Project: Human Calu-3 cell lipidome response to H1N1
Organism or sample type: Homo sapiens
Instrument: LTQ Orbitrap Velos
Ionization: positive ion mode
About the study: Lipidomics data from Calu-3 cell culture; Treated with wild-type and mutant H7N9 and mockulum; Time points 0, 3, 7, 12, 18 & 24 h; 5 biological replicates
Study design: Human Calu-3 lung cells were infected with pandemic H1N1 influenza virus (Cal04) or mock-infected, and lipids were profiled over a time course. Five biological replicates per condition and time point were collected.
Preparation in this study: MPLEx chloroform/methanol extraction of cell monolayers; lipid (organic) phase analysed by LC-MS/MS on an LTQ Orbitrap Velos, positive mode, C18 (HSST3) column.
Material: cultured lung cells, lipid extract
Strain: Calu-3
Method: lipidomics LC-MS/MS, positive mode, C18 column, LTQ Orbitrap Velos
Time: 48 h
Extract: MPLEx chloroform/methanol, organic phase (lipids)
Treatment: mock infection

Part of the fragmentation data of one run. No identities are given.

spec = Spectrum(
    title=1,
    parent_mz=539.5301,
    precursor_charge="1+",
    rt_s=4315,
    mz=np.array([378.3189, 297.3221, 282.2687, 281.3071, 257.2877, 239.2247, 225.1036, 198.2338, 166.0124, 155.1581, 124.1399, 123.0266]),
    i=np.array([24, 21, 100, 24, 11, 18, 10, 6, 7, 26, 12, 4])
)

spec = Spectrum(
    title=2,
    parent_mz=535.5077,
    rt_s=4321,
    mz=np.array([517.5623, 461.3250, 307.3472, 295.2331, 281.2948, 277.0568, 269.1915, 263.2672, 237.2763, 225.1407, 219.0396, 209.2458, 189.1335, 179.1408, 177.1908, 169.1471, 165.1695, 163.1567, 155.1507, 151.1269, 149.1429, 137.1217, 135.1027, 127.1359, 123.1005, 121.0966, 99.1056]),
    i=np.array([8, 14, 47, 29, 100, 5, 4, 49, 37, 48, 34, 8, 5, 14, 27, 17, 5, 4, 42, 6, 10, 15, 14, 9, 27, 29, 4])
)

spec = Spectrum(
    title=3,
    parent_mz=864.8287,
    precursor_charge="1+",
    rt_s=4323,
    mz=np.array([848.2300, 847.5551, 609.6746, 593.6359, 591.4973, 565.6332, 564.7142, 563.6244, 539.7106]),
    i=np.array([20, 74, 18, 4, 100, 42, 63, 39, 19])
)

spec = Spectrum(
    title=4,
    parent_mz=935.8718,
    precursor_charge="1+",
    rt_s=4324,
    mz=np.array([919.7592, 918.8914, 917.9274, 901.0565, 690.6956, 689.7280, 688.6204, 664.6725, 663.7432, 662.5985, 661.6857, 660.7098, 659.6906, 636.6471, 635.6885, 634.6707, 633.6525, 632.6511, 608.6128, 607.6215, 606.6223, 605.6912, 604.7526, 580.6790, 579.5856, 578.5732, 577.5055, 553.6304, 552.5479, 551.5317, 550.5609]),
    i=np.array([4, 90, 5, 5, 9, 8, 4, 9, 10, 56, 59, 27, 5, 75, 100, 82, 48, 14, 53, 77, 40, 21, 5, 33, 67, 37, 8, 4, 12, 12, 15])
)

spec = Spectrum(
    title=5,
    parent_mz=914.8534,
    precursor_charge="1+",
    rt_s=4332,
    mz=np.array([897.9799, 889.8585, 887.1749, 880.1039, 821.2975, 702.9874, 669.8533, 658.9659, 657.6948, 656.8118, 655.6934, 629.6875, 628.6014, 619.9403, 615.7251, 591.4805, 565.7712, 563.7372, 537.7148, 271.7473]),
    i=np.array([100, 9, 5, 5, 5, 8, 10, 5, 12, 5, 20, 6, 13, 5, 10, 9, 6, 9, 11, 4])
)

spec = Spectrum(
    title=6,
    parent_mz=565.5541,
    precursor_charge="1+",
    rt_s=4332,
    mz=np.array([548.5981, 547.5622, 437.3228, 360.2244, 327.3286, 325.3962, 324.3620, 323.3372, 310.2336, 309.3198, 307.1911, 305.3326, 297.3061, 291.2513, 290.3366, 282.1717, 253.2240, 248.2031, 239.2715, 235.2642, 229.1606, 226.2465, 225.1933, 221.2785, 220.2703, 211.1350, 193.1598, 163.0692, 155.1260, 150.1100, 141.1424, 137.1286, 128.0752, 127.1620, 125.1536, 113.0902]),
    i=np.array([14, 49, 6, 6, 11, 37, 24, 10, 21, 100, 9, 10, 34, 66, 7, 29, 41, 16, 77, 5, 7, 8, 36, 6, 15, 13, 12, 9, 17, 8, 19, 32, 5, 37, 18, 11])
)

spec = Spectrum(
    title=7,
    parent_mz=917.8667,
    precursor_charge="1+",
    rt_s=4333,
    mz=np.array([575.3668, 537.5817, 465.7644, 428.1341, 373.7683, 306.0060, 247.1748, 184.0735, 181.9592, 165.0111, 98.0379, 97.1013, 95.0860]),
    i=np.array([74, 60, 58, 50, 53, 58, 51, 100, 57, 61, 53, 94, 83])
)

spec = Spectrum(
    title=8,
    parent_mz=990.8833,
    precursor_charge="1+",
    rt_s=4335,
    mz=np.array([831.5853, 764.3802, 708.5983, 633.3701, 618.5382, 554.4351, 513.2152, 485.8323, 398.9943, 294.9642, 214.9431, 95.0860]),
    i=np.array([32, 38, 69, 30, 30, 40, 40, 31, 100, 45, 40, 43])
)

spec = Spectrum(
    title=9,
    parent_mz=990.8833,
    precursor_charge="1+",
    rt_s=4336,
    mz=np.array([974.0109, 973.2855, 736.9017, 735.7457, 734.7686, 733.8345, 711.7789, 710.7314, 709.7120, 708.7557, 707.7371, 705.7803, 683.6909, 682.7947, 681.7851, 680.7827, 679.7230, 653.5522, 652.6889, 651.7343, 627.6534, 626.6154, 625.6282, 624.6379, 623.6002, 599.6716, 596.6248, 595.5750]),
    i=np.array([5, 5, 4, 7, 8, 5, 8, 21, 47, 34, 100, 5, 5, 6, 15, 8, 11, 11, 8, 8, 6, 12, 40, 24, 40, 8, 5, 6])
)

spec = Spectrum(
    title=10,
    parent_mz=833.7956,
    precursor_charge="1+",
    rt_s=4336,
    mz=np.array([257.2470, 186.0775, 185.0766, 184.0729, 97.1013]),
    i=np.array([8, 18, 30, 100, 5])
)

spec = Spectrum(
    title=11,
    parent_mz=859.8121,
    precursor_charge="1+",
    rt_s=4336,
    mz=np.array([186.0772, 185.0764, 184.0728, 111.1167, 97.1012, 95.0856]),
    i=np.array([14, 27, 100, 5, 8, 4])
)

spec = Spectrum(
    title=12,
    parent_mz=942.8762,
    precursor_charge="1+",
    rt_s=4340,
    mz=np.array([925.9952, 924.8655, 686.6796, 657.8093, 643.6064, 642.6948, 615.6716, 593.6753, 592.7625]),
    i=np.array([100, 12, 7, 4, 7, 6, 5, 9, 11])
)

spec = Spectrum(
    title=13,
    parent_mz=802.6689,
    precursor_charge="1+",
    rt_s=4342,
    mz=np.array([785.9861, 784.8752, 782.3500, 775.9369, 773.1047, 766.8582, 730.7631, 718.9286, 714.4594, 618.0018, 464.6918, 215.1006, 184.1053]),
    i=np.array([5, 22, 5, 4, 4, 7, 4, 5, 10, 6, 4, 4, 100])
)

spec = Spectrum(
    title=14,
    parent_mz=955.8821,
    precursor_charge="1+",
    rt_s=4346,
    mz=np.array([947.6951, 940.9319, 939.9583, 939.0483, 938.1038, 917.4257, 897.3877, 895.8446, 884.9904, 870.7904, 834.3049, 775.7139, 702.7782, 688.8422, 687.7629, 686.7783, 674.7272, 673.7291, 672.5560, 669.3339, 657.6158, 646.8271, 614.6913, 611.6317, 606.0049, 601.8014, 594.4755, 592.7723, 590.4575, 589.5590, 579.5918, 575.4841, 381.4418, 269.2706, 264.2113, 237.1630]),
    i=np.array([59, 31, 52, 91, 97, 32, 78, 51, 23, 72, 51, 32, 28, 59, 26, 36, 42, 100, 94, 28, 26, 23, 72, 44, 57, 33, 31, 39, 29, 26, 38, 26, 41, 26, 28, 30])
)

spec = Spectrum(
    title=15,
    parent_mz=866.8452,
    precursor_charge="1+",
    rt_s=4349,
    mz=np.array([849.8917, 849.0161, 836.4319, 825.2220, 808.9639, 807.7134, 792.5497, 764.5566, 754.8402, 621.7410, 612.7260, 607.7009, 606.6727, 593.7084, 592.8174, 591.7365, 586.5745, 585.6025, 581.6451, 579.9493, 578.6071, 567.6473, 566.5903, 565.5447, 561.9364, 557.9122, 539.6814, 539.0157, 489.1127, 467.3153, 464.6688, 403.4717, 311.8023, 215.1563, 184.0288]),
    i=np.array([64, 33, 11, 15, 7, 26, 6, 9, 6, 11, 7, 5, 16, 100, 34, 16, 9, 10, 11, 10, 13, 35, 43, 20, 9, 6, 17, 10, 6, 8, 7, 8, 6, 9, 7])
)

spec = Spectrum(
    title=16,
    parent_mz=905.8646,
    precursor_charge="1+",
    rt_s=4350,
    mz=np.array([888.9597, 887.8549, 862.9358, 849.6997, 730.7750, 650.5660, 633.0038, 620.2339, 606.7243, 605.9399, 578.7638]),
    i=np.array([100, 25, 16, 9, 8, 23, 14, 20, 11, 77, 61])
)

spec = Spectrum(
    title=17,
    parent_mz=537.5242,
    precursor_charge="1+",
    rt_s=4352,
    mz=np.array([519.9694, 297.2889, 282.2534, 281.2457, 263.3012, 257.3096, 239.2286, 225.1791, 183.2262, 169.1943, 155.0626, 141.1341, 137.0652, 127.1382, 113.1475]),
    i=np.array([7, 41, 4, 100, 20, 7, 16, 61, 9, 22, 29, 16, 4, 16, 12])
)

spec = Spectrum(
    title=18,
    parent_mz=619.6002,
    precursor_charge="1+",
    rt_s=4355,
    mz=np.array([600.7308, 435.4795, 393.0787, 391.3957, 353.8063, 351.4159, 349.3621, 345.3952, 335.3245, 325.2903, 322.2245, 317.3889, 309.3022, 303.1135, 297.2891, 289.1160, 283.2053, 269.2437, 263.2268, 261.2234, 247.1833, 234.0767, 219.2782, 211.1882, 205.2463, 192.1866, 191.2187, 183.1922, 177.1051, 165.0699, 155.0337, 153.1554, 149.0689, 137.1338, 136.1747, 135.0765]),
    i=np.array([21, 29, 18, 100, 18, 48, 18, 54, 25, 17, 24, 75, 63, 17, 41, 25, 24, 41, 20, 49, 42, 49, 66, 28, 14, 25, 18, 29, 22, 30, 24, 18, 16, 47, 21, 37])
)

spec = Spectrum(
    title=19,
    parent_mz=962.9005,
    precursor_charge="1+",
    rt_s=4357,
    mz=np.array([945.9374, 944.8679, 717.7551, 690.6673, 689.6696, 688.6880, 687.6926, 663.6810, 662.6978, 661.6829, 660.6779, 635.6864, 634.6702, 633.7008, 607.6445, 606.6650, 605.6909, 579.5823, 578.5729, 577.5886, 551.6754, 550.5409]),
    i=np.array([72, 11, 5, 7, 76, 68, 15, 100, 88, 34, 12, 12, 17, 6, 11, 14, 7, 76, 93, 38, 5, 9])
)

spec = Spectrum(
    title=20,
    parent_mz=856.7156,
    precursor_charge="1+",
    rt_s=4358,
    mz=np.array([838.9014, 544.6683, 183.9719]),
    i=np.array([5, 6, 100])
)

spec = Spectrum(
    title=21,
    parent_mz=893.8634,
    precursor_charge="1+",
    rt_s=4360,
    mz=np.array([876.9738, 876.1046, 859.1338, 858.1450, 813.4856, 680.4038, 648.7201, 638.6700, 633.5585, 622.6910, 621.7438, 620.6907, 619.7400, 618.6787, 615.4671, 606.7064, 604.6727, 594.6224, 593.6472, 592.6842, 591.7286, 569.4858, 566.6702, 565.7343, 564.6914, 537.5540]),
    i=np.array([100, 30, 6, 6, 5, 5, 6, 4, 5, 12, 12, 36, 17, 13, 4, 7, 5, 38, 57, 30, 7, 4, 25, 20, 8, 8])
)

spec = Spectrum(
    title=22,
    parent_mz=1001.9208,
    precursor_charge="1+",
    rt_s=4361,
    mz=np.array([985.0710, 983.2297, 969.0735, 966.2418, 964.1711, 963.1909, 958.0812, 931.8385, 808.3950, 804.7339, 759.8944, 704.7334, 687.7279, 673.8175, 655.2670, 634.6116, 632.7922, 628.5640, 621.6407, 589.6506, 577.4044, 575.3115, 491.5237, 447.3190, 410.9427, 281.0446]),
    i=np.array([27, 100, 12, 16, 49, 28, 18, 36, 24, 25, 14, 16, 18, 23, 30, 14, 21, 30, 53, 5, 18, 49, 12, 13, 12, 20])
)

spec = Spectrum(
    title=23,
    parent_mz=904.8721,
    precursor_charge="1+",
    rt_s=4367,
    mz=np.array([904.8746, 887.8258, 886.8326, 631.5999, 605.6059, 604.5829, 603.5832, 577.5508]),
    i=np.array([4, 36, 4, 25, 100, 22, 34, 37])
)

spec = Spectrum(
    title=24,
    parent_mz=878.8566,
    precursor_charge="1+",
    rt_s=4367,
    mz=np.array([606.5555, 589.3043, 580.5303, 577.5192, 253.7729, 219.8026, 202.8270, 185.0768, 184.0729, 170.1971, 170.1848, 165.8298, 146.8766, 100.9814]),
    i=np.array([19, 6, 11, 9, 5, 5, 5, 13, 100, 4, 4, 5, 4, 5])
)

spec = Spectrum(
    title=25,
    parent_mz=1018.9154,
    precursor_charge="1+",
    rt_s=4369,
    mz=np.array([916.3013, 877.4510, 736.6266, 733.6138, 729.7617, 663.4008, 482.5165, 420.3200, 322.0643, 278.8306, 211.1726, 193.2489, 163.1813, 135.0816, 93.9055]),
    i=np.array([49, 49, 100, 52, 50, 47, 46, 60, 49, 47, 45, 47, 52, 68, 51])
)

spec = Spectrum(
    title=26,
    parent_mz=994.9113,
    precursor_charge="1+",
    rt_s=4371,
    mz=np.array([977.9921, 977.2622, 976.1892, 962.8885, 960.0148, 934.9681, 737.6888, 736.8818, 735.7734, 713.7678, 712.7274, 711.7982, 710.7849, 709.9110, 709.0034, 695.7783, 649.7427, 648.8142, 647.7369, 645.6921, 643.7209, 639.7781, 627.6930, 626.6234, 625.6554, 613.7530, 611.6647, 599.5991, 598.7407, 591.8293]),
    i=np.array([100, 16, 9, 5, 5, 10, 18, 8, 6, 12, 7, 25, 22, 10, 5, 10, 27, 27, 13, 14, 4, 9, 14, 7, 8, 5, 6, 4, 8, 4])
)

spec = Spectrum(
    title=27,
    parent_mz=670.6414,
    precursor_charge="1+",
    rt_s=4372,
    mz=np.array([654.4017, 653.1147, 639.4947, 638.1387, 629.8608, 628.9062, 627.6722, 611.4927, 607.6094, 597.6509, 594.4856, 576.2653, 574.0438, 562.3660, 542.6218, 516.6086, 515.9324, 502.5309, 446.4353, 444.4840, 397.4239, 381.4406, 372.2619, 355.2575, 353.3486, 329.2755, 319.9620, 311.1505, 299.2704, 238.1700, 232.1187, 226.0329, 219.2643, 181.1859, 164.1940, 137.1095]),
    i=np.array([30, 100, 17, 19, 9, 9, 32, 11, 19, 26, 18, 11, 14, 9, 9, 13, 14, 13, 10, 20, 9, 14, 16, 9, 11, 16, 16, 11, 8, 9, 12, 15, 12, 18, 12, 18])
)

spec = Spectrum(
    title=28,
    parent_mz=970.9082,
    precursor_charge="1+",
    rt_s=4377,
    mz=np.array([954.0394, 953.1313, 952.2120, 928.6875, 925.2743, 883.0132, 801.0009, 790.9716, 742.8892, 729.0393, 714.7550, 713.8385, 702.7600, 696.6448, 688.7479, 687.7390, 686.7179, 660.4888, 659.7102, 631.6627, 620.8197, 604.5812, 603.6276, 602.6501, 601.6714, 555.5886, 546.6039, 545.8144, 527.6011, 516.3750, 499.8982, 493.5013, 427.6835, 424.7785, 351.2269, 293.3054]),
    i=np.array([44, 100, 41, 8, 7, 14, 11, 13, 9, 9, 56, 43, 11, 12, 23, 25, 20, 10, 9, 9, 8, 30, 9, 32, 58, 10, 25, 10, 15, 10, 13, 10, 11, 10, 8, 8])
)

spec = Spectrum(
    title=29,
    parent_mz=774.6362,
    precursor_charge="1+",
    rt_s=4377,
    mz=np.array([757.4391, 752.1273, 742.8730, 739.7411, 731.7206, 727.0101, 690.9862, 570.7465, 559.6826, 522.1877, 518.5852, 516.4448, 460.2840, 345.1458, 184.1190]),
    i=np.array([34, 13, 27, 12, 25, 12, 11, 6, 41, 18, 48, 15, 12, 9, 100])
)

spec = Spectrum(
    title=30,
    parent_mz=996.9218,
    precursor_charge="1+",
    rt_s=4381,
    mz=np.array([979.9596, 979.0079, 978.0289, 940.2462, 938.0010, 937.0109, 936.3069, 745.6378, 740.6549, 739.8015, 712.7277, 675.7760, 649.7520, 648.8364, 647.7568, 613.7092, 612.6296]),
    i=np.array([100, 37, 19, 5, 6, 7, 8, 4, 5, 4, 5, 5, 14, 15, 8, 5, 6])
)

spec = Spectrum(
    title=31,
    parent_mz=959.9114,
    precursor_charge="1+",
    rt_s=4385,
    mz=np.array([942.9348, 941.9600, 925.4536, 924.8013, 922.1304, 890.7902, 888.9557, 875.2073, 848.0371, 817.8254, 771.5432, 763.8373, 755.7990, 686.7349, 662.9128, 660.7908, 659.4563, 632.6902, 631.6127, 606.5693, 604.6066, 603.5575, 602.3639, 576.5535, 575.4792, 567.6110, 560.4172, 547.6269, 367.2577, 335.2505, 309.2172]),
    i=np.array([53, 12, 12, 10, 11, 4, 7, 7, 7, 5, 5, 9, 6, 17, 20, 100, 18, 20, 6, 5, 24, 12, 5, 11, 15, 5, 6, 8, 6, 7, 4])
)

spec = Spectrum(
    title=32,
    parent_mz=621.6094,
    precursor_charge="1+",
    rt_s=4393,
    mz=np.array([603.4590, 598.6757, 563.6066, 393.7774, 391.4565, 380.3879, 379.3402, 375.3685, 374.3915, 363.4447, 352.2116, 351.3542, 338.2831, 307.3267, 298.1833, 296.3426, 294.2662, 293.2791, 280.3178, 276.3033, 275.1571, 263.2715, 252.1904, 249.2243, 241.2570, 225.2631, 224.1258, 219.1840, 212.2477, 211.2570, 198.2437, 197.2329, 167.1626, 142.1102, 141.1615]),
    i=np.array([83, 57, 59, 57, 39, 63, 42, 100, 48, 80, 42, 47, 79, 97, 32, 36, 99, 39, 32, 88, 34, 38, 62, 40, 48, 62, 32, 64, 56, 65, 46, 71, 30, 37, 64])
)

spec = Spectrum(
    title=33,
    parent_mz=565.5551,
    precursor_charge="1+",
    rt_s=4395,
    mz=np.array([548.4073, 547.7283, 523.4216, 509.3153, 489.3985, 480.4579, 479.2953, 468.2857, 453.2865, 429.2270, 379.0449, 356.2054, 355.3386, 335.1642, 325.2994, 309.3795, 297.3385, 292.3631, 290.3557, 288.0977, 267.1913, 263.2585, 253.3087, 207.2132, 206.1850, 192.1197, 180.2014, 169.1939, 155.1401, 152.0991, 127.0880, 123.0277, 113.0679]),
    i=np.array([34, 69, 7, 7, 7, 12, 14, 53, 12, 18, 13, 24, 42, 12, 38, 84, 57, 18, 26, 39, 30, 56, 100, 10, 12, 32, 23, 37, 95, 7, 32, 18, 34])
)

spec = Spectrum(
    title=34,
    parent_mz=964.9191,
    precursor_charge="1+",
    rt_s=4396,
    mz=np.array([948.0482, 947.0010, 719.6924, 693.8524, 692.6686, 691.7256, 690.7697, 689.7104, 666.4706, 665.6890, 664.7549, 663.7275, 662.7310, 636.8049, 581.7523, 580.6577, 579.5760, 578.5820, 577.6348, 552.6708, 551.6054, 550.6820]),
    i=np.array([27, 5, 10, 9, 5, 87, 73, 12, 7, 100, 77, 30, 17, 10, 4, 8, 72, 84, 28, 8, 8, 6])
)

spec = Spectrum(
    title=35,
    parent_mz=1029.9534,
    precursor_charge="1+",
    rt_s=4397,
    mz=np.array([1012.4012, 1011.4550, 992.3701, 990.2450, 988.1504, 987.0013, 982.0011, 971.1937, 960.2770, 945.0503, 940.9385, 931.0941, 930.1072, 871.7792, 824.1682, 772.7296, 711.5023, 702.0106, 636.3621, 617.8713, 561.6074, 504.4553, 426.0576, 420.8922, 357.7377, 330.1741, 313.2563, 290.1097]),
    i=np.array([100, 47, 13, 19, 11, 30, 8, 31, 5, 11, 14, 12, 26, 13, 11, 14, 31, 16, 15, 27, 15, 32, 6, 4, 9, 24, 7, 15])
)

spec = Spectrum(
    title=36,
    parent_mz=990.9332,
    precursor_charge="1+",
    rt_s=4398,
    mz=np.array([973.9846, 973.0492, 719.7224, 718.7538, 717.7076, 716.7382, 715.7068, 691.7107, 690.7063, 689.7238, 688.7184, 663.7650, 662.7227, 661.6439, 607.6520, 606.5865, 605.5724, 604.5935, 603.6017, 579.5940, 578.5594, 577.5945, 576.5925]),
    i=np.array([39, 15, 5, 6, 30, 26, 8, 100, 98, 38, 10, 7, 7, 5, 9, 14, 36, 39, 16, 27, 40, 22, 7])
)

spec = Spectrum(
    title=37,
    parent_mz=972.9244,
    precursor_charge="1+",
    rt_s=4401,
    mz=np.array([956.0353, 954.9602, 954.0365, 950.0480, 944.0116, 926.0469, 717.8903, 716.7937, 715.7566, 690.7749, 689.7638, 688.7255, 687.6541, 659.5336, 624.5847, 605.6757, 604.5891, 603.6399, 578.7482, 577.7135, 576.5344, 530.6769, 529.6938, 313.3822]),
    i=np.array([8, 21, 19, 7, 6, 6, 7, 100, 36, 51, 18, 15, 8, 5, 7, 11, 40, 36, 4, 10, 4, 5, 10, 6])
)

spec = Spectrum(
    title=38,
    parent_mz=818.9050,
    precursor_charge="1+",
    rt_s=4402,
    mz=np.array([816.4865, 802.6050, 801.6368, 800.4854, 798.4940, 794.0605, 792.9210, 789.7061, 785.0437, 784.1722, 773.2493, 682.6055, 586.6544, 565.5239, 564.8369, 562.5850, 561.5364, 551.7589, 550.5042, 544.0220, 535.6409, 370.1089, 219.2214]),
    i=np.array([14, 55, 91, 17, 55, 30, 42, 17, 20, 33, 26, 47, 27, 23, 41, 100, 31, 32, 59, 10, 40, 16, 27])
)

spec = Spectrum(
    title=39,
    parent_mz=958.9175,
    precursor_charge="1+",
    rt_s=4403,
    mz=np.array([949.4474, 942.7028, 941.9976, 940.8489, 938.0142, 934.4572, 928.9510, 926.5303, 923.6737, 915.4214, 914.3373, 899.0118, 895.6793, 886.5803, 882.6387, 860.5028, 845.9275, 815.0293, 811.9738, 786.6091, 751.6859, 720.8217, 704.4967, 659.6894, 658.7444, 656.9878, 633.6652, 631.6180, 604.8945, 603.6935, 575.6285, 574.4900, 548.5478, 470.4872, 381.4204, 268.1874]),
    i=np.array([11, 30, 56, 100, 12, 29, 35, 15, 38, 23, 27, 38, 23, 15, 8, 9, 21, 15, 9, 16, 14, 12, 11, 50, 9, 13, 15, 34, 20, 20, 28, 24, 13, 12, 12, 16])
)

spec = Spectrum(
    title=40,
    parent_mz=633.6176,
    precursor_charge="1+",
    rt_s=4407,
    mz=np.array([615.7510, 614.6049, 612.5958, 573.4379, 567.6873, 559.6577, 531.8688, 517.8364, 507.4355, 451.4872, 435.3970, 405.4446, 395.3704, 377.4042, 373.4173, 367.4266, 359.4078, 349.3952, 346.4151, 321.3462, 303.3522, 292.2039, 281.3055, 279.3327, 265.2526, 251.1615, 247.2835, 239.2560, 235.1609, 233.2875, 219.2331, 207.2497, 205.2231, 197.2092, 165.0996, 135.1305]),
    i=np.array([59, 18, 12, 9, 14, 39, 9, 14, 9, 11, 11, 28, 9, 100, 17, 12, 61, 54, 9, 70, 24, 15, 10, 23, 67, 17, 10, 29, 11, 17, 11, 18, 17, 10, 16, 23])
)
